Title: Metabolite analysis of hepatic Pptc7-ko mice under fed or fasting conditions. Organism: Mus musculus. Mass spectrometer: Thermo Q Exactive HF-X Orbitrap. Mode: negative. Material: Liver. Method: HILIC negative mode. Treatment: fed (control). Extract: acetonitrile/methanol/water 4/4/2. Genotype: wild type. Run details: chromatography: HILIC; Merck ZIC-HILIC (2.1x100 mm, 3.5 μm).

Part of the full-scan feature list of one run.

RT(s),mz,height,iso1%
143,119.975,3.6e6,-
143,84.950,3.4e6,-
143,514.502,7.3e5,32
143,92.024,6.5e5,-
143,330.901,6.4e5,-
144,336.909,1.7e6,-
144,594.788,1.1e6,-
144,456.843,1.1e6,-
144,167.979,9.0e5,-
144,396.876,8.2e5,-
145,517.284,3.7e6,18
145,180.033,2.0e6,-
145,126.904,7.6e5,-
145,336.964,6.2e5,-
145,475.853,6.1e5,-
145,732.732,5.8e5,-
145,226.144,1.7e6,-
145,91.029,1.2e6,-
145,514.069,8.8e5,-
145,210.025,7.0e5,-
145,295.041,6.5e5,-
145,312.095,6.4e5,-
146,513.530,1.8e6,31
146,599.262,1.7e6,32
146,330.089,1.4e6,-
146,515.053,9.9e5,25
146,173.039,5.9e5,-
147,133.946,1.2e6,-
148,208.064,5.0e6,-
148,303.070,9.9e5,-
148,384.152,8.9e5,-
148,514.491,8.1e5,24
148,597.291,1.8e6,-
148,171.042,1.1e6,-
148,328.116,7.3e5,-
148,237.033,7.3e5,-
148,243.054,6.6e5,-
150,134.145,5.8e5,-
150,304.063,3.2e6,13
152,370.100,7.7e5,-
